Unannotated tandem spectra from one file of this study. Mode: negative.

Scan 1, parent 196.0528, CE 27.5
59.0138: 90 | 61.9882: 300 | 81.0344: 80 | 103.9201: 200 | 126.9050: 230 | 160.8421: 2561 | 167.0502: 500 | 169.0656: 270 | 182.0219: 170 | 196.0528: 10000

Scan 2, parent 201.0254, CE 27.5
59.0138: 10000 | 157.0355: 700 | 201.0254: 1290

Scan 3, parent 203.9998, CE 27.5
59.0138: 480 | 60.0171: 200 | 61.9883: 10000

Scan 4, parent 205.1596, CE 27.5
69.3089: 120 | 115.0038: 50 | 189.1284: 170 | 205.1595: 10000

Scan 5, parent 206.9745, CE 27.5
61.9883: 10000 | 206.9744: 790

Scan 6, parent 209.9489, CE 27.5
61.9883: 10000 | 209.9488: 2859

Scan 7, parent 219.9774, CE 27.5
59.0137: 610 | 61.9883: 10000 | 219.9776: 310

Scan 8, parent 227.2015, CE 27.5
69.2958: 430 | 98.2060: 140 | 196.9510: 60 | 209.8054: 50 | 227.2015: 10000

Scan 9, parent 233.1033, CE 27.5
59.0138: 430 | 74.9907: 900 | 134.9940: 820 | 149.0095: 7319 | 150.0092: 230 | 159.0845: 210 | 161.0640: 350 | 217.0720: 10000 | 218.0733: 600 | 233.1032: 9580

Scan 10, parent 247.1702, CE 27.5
231.1392: 60 | 247.1701: 10000

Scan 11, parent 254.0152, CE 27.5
59.0135: 220 | 61.9883: 10000 | 239.0762: 200

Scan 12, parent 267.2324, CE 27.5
59.0137: 200 | 71.0139: 230 | 73.0296: 70 | 85.0295: 100 | 89.0246: 70 | 98.9560: 170 | 101.0243: 130 | 113.0247: 100 | 161.0452: 70 | 267.2325: 10000

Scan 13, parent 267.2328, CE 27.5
69.7590: 240 | 132.1767: 50 | 267.2328: 10000

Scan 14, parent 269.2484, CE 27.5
69.9090: 160 | 269.2484: 10000

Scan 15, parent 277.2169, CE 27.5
59.0138: 170 | 233.2263: 60 | 259.2052: 50 | 277.2170: 10000

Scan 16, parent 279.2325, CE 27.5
261.2226: 50 | 279.2326: 10000

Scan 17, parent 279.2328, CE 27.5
59.0136: 140 | 71.0139: 110 | 96.9601: 100 | 109.0299: 50 | 115.9206: 150 | 279.2326: 10000

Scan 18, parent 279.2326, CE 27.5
251.9202: 50 | 279.2326: 10000

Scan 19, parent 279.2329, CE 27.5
86.0609: 50 | 279.2328: 10000

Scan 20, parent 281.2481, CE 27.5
59.0137: 150 | 71.0138: 50 | 281.2483: 10000

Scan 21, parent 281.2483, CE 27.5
70.2308: 100 | 281.2482: 10000

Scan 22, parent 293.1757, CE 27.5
71.0137: 670 | 177.0925: 520 | 192.1152: 590 | 205.1232: 750 | 220.1468: 4619 | 221.1545: 10000 | 222.1578: 640 | 236.1053: 6802 | 237.1089: 510 | 293.1763: 600

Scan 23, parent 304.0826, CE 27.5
59.0137: 10000 | 137.0239: 6304 | 143.1457: 4814 | 148.0482: 4814 | 228.0516: 5337 | 243.1755: 8696 | 269.1272: 5596 | 287.1664: 6719

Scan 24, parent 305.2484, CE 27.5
71.0138: 50 | 155.1074: 50 | 305.2482: 10000

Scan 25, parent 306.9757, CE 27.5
61.9883: 10000 | 164.9639: 6021 | 165.9647: 340 | 206.9744: 2340 | 306.9754: 1750

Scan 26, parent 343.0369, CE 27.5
59.0138: 8608 | 121.0296: 250 | 157.0355: 750 | 201.0254: 10000 | 202.0269: 960 | 343.0363: 220

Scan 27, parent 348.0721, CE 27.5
61.9883: 10000 | 122.0372: 940 | 135.0454: 990 | 162.0326: 940 | 179.0349: 1331 | 259.1340: 6172 | 277.1443: 4299 | 285.1493: 1600 | 303.1596: 990 | 331.1543: 2529

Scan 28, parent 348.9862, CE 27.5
61.9883: 10000 | 162.9848: 210 | 206.9745: 7261 | 207.9757: 660

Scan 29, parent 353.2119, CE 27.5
79.9572: 250 | 96.9600: 1591 | 163.1127: 8970 | 164.1159: 610 | 177.0919: 6890 | 178.0952: 370 | 353.2110: 10000

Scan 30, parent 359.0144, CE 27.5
59.0137: 9019 | 157.0353: 320 | 174.9924: 2209 | 201.0254: 2720 | 202.0268: 330 | 217.0027: 10000 | 218.0063: 290 | 359.0150: 340

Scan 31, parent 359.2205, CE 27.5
59.0138: 2460 | 277.2170: 10000 | 278.2209: 1460 | 359.2199: 2030

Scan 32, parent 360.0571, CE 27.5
61.9883: 10000 | 175.0248: 250

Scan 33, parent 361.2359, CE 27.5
59.0138: 1870 | 279.2327: 10000 | 280.2364: 1040 | 361.2353: 1750

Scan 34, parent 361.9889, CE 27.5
59.0138: 590 | 61.9883: 10000 | 203.9995: 410 | 219.9774: 5000

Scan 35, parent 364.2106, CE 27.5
61.9883: 10000 | 364.2099: 330

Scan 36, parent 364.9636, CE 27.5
59.0138: 370 | 61.9883: 10000 | 180.9415: 760 | 206.9748: 430 | 222.9520: 6660

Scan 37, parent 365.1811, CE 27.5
59.0137: 10000

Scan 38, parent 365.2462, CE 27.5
59.0138: 1680 | 61.9883: 10000 | 71.8903: 810 | 348.1415: 1010

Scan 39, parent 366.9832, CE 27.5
59.0137: 200 | 126.9050: 10000 | 351.9597: 1120 | 366.9831: 3660

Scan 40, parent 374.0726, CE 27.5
59.0137: 260 | 61.9883: 10000 | 71.0138: 200 | 133.0294: 210 | 183.0415: 240 | 210.0327: 220 | 211.0375: 480 | 212.0430: 430

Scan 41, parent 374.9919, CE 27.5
59.0138: 7231 | 61.9883: 250 | 132.9819: 270 | 174.9924: 2871 | 217.0028: 10000 | 218.0066: 360 | 374.9912: 550

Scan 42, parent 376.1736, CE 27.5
61.9883: 10000 | 376.1742: 340

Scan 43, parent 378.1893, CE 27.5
61.9883: 10000 | 378.1901: 370

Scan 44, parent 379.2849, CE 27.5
59.0136: 140 | 61.9883: 450 | 99.9258: 960 | 115.9208: 470 | 116.9285: 1340 | 117.9287: 130 | 261.1848: 100 | 279.2325: 100 | 347.2582: 860 | 379.2849: 10000

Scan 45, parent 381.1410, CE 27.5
59.0138: 270 | 59.9672: 230 | 61.9882: 460 | 74.9907: 2871 | 91.0221: 4880 | 93.0014: 1210 | 143.0538: 270 | 159.0846: 10000 | 160.0868: 510 | 161.0638: 1020

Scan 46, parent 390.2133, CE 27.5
61.9883: 10000 | 70.1678: 600 | 71.2730: 1010 | 99.5580: 590 | 99.9456: 640 | 100.5764: 540 | 103.5158: 560 | 165.5303: 640

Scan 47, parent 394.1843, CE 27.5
61.9883: 10000 | 394.1851: 240

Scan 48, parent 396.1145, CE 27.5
59.0139: 1541 | 61.9883: 10000 | 71.0140: 420 | 85.0294: 270 | 89.0244: 320 | 101.0242: 320 | 163.0759: 260

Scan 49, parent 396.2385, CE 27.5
61.9884: 3250 | 71.0135: 2571 | 96.9601: 7451 | 116.9047: 3240 | 183.0114: 4561 | 263.7431: 2571 | 311.1674: 10000

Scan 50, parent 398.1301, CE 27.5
59.0138: 2450 | 61.9883: 10000 | 71.0136: 420 | 101.0240: 250 | 249.1339: 590

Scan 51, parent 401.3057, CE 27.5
121.0294: 110 | 401.3055: 10000

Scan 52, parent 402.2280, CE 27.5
61.9882: 10000 | 152.0426: 5879 | 193.8980: 6069 | 241.2245: 7651 | 357.8095: 6060

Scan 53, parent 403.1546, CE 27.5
61.9883: 490 | 135.0451: 470 | 237.0556: 750 | 251.0711: 10000 | 252.0745: 960 | 403.1547: 5698

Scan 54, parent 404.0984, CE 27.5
59.0138: 760 | 61.9883: 10000 | 71.0138: 300 | 89.0246: 250 | 101.0246: 330 | 135.0452: 560 | 179.0347: 820 | 319.0607: 430 | 362.0793: 520

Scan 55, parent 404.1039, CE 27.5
61.9883: 10000 | 69.2652: 300

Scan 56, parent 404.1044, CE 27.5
61.9883: 10000 | 69.3475: 250

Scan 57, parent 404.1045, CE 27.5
61.9883: 10000

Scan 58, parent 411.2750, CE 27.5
59.0138: 10000 | 78.9589: 900 | 152.9963: 1140 | 155.0002: 700

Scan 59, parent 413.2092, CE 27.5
59.0138: 230 | 78.9590: 580 | 152.9958: 2390 | 277.2169: 10000 | 278.2203: 1070 | 413.2093: 720

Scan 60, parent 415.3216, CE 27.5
415.3217: 10000

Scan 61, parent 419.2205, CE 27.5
59.0137: 10000 | 61.9882: 3721 | 88.9880: 6992 | 161.0248: 2930 | 213.0919: 2849 | 241.0504: 2561 | 252.3077: 2561 | 254.0582: 2900 | 257.0801: 3970 | 269.0828: 4590

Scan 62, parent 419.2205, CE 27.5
59.0137: 10000 | 61.9882: 3721 | 88.9880: 6992 | 161.0248: 2930 | 213.0919: 2849 | 241.0504: 2561 | 252.3077: 2561 | 254.0582: 2900 | 257.0801: 3970 | 269.0828: 4590

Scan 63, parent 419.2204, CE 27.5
59.0137: 8319 | 61.9883: 7809 | 80.9652: 5455 | 89.8624: 3146 | 89.9722: 3100 | 150.0318: 6856 | 165.0553: 10000 | 253.0862: 4112 | 337.2181: 3548

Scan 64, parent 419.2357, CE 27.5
54.6391: 7837 | 58.6840: 7144 | 71.5026: 10000 | 72.9695: 6440 | 96.9598: 9385 | 169.8575: 6387

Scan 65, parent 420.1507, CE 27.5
59.0138: 640 | 61.9883: 10000 | 71.0138: 390 | 213.0555: 320 | 214.0590: 350 | 241.0504: 470 | 242.0538: 1000 | 256.0729: 550 | 257.0772: 1331 | 377.1813: 1660

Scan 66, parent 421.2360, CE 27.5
80.9651: 350 | 163.1127: 10000 | 164.1158: 550 | 339.2324: 6431 | 340.2347: 820

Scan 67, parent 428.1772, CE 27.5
59.0138: 420 | 61.9883: 10000

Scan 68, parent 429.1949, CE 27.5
99.9258: 570 | 100.9336: 510 | 115.9208: 10000 | 116.9209: 560 | 116.9287: 620 | 172.9547: 440 | 429.1948: 340

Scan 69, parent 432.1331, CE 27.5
59.0138: 340 | 61.9883: 300 | 86.0247: 530 | 120.0125: 2620 | 121.0659: 420 | 149.0607: 10000 | 150.0643: 500 | 183.0483: 2220 | 270.0797: 350 | 432.1328: 2010

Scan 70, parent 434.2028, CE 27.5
59.0138: 1250 | 61.9883: 10000 | 71.0138: 330 | 89.0243: 250 | 127.0763: 260 | 129.0556: 330 | 153.0192: 270 | 230.0901: 320 | 272.0643: 290 | 272.1004: 320

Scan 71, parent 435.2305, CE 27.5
78.9590: 3660 | 93.0342: 210 | 96.9600: 360 | 96.9697: 240 | 121.0295: 1050 | 152.9958: 5269 | 277.2171: 10000 | 278.2203: 1210

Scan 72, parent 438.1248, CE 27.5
61.9883: 10000 | 78.9591: 1420 | 96.9602: 2130 | 96.9698: 2949 | 118.9663: 320 | 217.0029: 340

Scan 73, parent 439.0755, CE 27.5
78.9591: 2140 | 79.9573: 260 | 96.9601: 10000 | 96.9696: 4719

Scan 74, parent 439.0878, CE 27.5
78.9590: 4619 | 96.9601: 4399 | 96.9696: 10000

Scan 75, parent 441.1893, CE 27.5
119.0498: 1689 | 159.9228: 1700 | 395.4034: 1750 | 441.1880: 10000

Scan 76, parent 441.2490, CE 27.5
59.0138: 10000 | 289.1804: 550 | 293.2115: 380 | 307.1898: 490

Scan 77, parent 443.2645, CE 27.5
59.0138: 10000 | 61.9881: 560 | 75.0087: 240 | 100.8891: 260 | 123.0443: 410 | 262.1178: 300 | 309.2039: 320 | 341.1047: 300 | 393.2073: 280 | 411.2126: 410

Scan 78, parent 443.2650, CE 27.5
59.0138: 10000 | 242.1880: 200

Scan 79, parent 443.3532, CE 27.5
443.3530: 10000

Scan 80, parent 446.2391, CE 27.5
59.0138: 3081 | 61.9883: 6274 | 78.9590: 10000 | 96.9697: 644 | 149.0008: 4507 | 152.9960: 1149 | 227.0351: 575 | 255.0293: 851 | 284.0315: 713 | 431.1045: 575

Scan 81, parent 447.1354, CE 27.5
72.9931: 490 | 75.0088: 260 | 105.0194: 10000 | 106.0225: 240

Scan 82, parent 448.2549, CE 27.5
59.0138: 2020 | 61.9883: 8330 | 71.0137: 230 | 78.9590: 5498 | 96.9697: 540 | 121.0300: 260 | 152.9958: 10000 | 171.0060: 600 | 256.0324: 540 | 285.0361: 430

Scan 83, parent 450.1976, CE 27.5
61.9883: 10000

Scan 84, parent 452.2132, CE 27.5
59.0138: 1490 | 61.9883: 10000 | 71.0138: 350 | 89.0244: 290 | 101.0243: 320 | 113.0244: 210 | 115.0037: 200 | 175.0244: 210 | 290.2057: 280

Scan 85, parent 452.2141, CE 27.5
59.0139: 260 | 61.9883: 10000 | 151.0403: 320 | 289.1098: 290 | 290.1117: 660

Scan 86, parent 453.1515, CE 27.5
59.0138: 780 | 61.9883: 10000

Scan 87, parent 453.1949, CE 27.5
71.0139: 910 | 99.9259: 2810 | 100.9337: 630 | 115.9208: 10000 | 116.9286: 6782 | 117.9290: 310 | 172.9547: 4131 | 279.2321: 260 | 453.1948: 550

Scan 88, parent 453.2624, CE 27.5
64.8953: 2849 | 71.0098: 3059 | 71.0143: 3359 | 139.0468: 3279 | 255.2322: 10000 | 332.9057: 3540

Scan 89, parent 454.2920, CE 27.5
59.0137: 220 | 61.9883: 10000

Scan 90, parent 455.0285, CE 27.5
59.0138: 480 | 61.9883: 1220 | 99.9258: 1190 | 115.9208: 2310 | 116.9286: 10000 | 117.9287: 560 | 351.0171: 240 | 369.0282: 370 | 411.0384: 280 | 455.0287: 780

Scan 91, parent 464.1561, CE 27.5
61.9883: 10000

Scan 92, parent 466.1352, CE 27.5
59.0137: 480 | 61.9883: 10000

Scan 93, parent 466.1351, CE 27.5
59.0138: 210 | 61.9883: 10000 | 163.0404: 230

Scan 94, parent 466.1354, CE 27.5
59.0138: 300 | 61.9883: 10000

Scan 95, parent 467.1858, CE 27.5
184.0528: 670 | 213.0554: 1331 | 241.0505: 1870 | 255.0662: 3159 | 256.0737: 2971 | 420.1353: 650 | 434.1511: 1080 | 435.1590: 1080 | 452.1623: 3640 | 467.1863: 10000

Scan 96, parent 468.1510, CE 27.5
61.9883: 10000

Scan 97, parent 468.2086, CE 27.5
61.9883: 10000

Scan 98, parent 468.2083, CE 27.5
59.0138: 590 | 61.9883: 10000

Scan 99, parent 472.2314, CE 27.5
61.9882: 510 | 78.9590: 4180 | 96.9694: 640 | 134.0469: 200 | 152.9957: 10000 | 171.0062: 370 | 409.2356: 2390 | 410.2393: 240 | 427.3538: 260

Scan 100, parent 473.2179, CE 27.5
59.0138: 10000 | 61.9883: 960 | 341.0787: 320

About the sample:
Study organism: Bletilla striata
Mass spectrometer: Q Exactive
Study: Reference metabolome of Bletilla striata, several tissues, redundant spectra removed
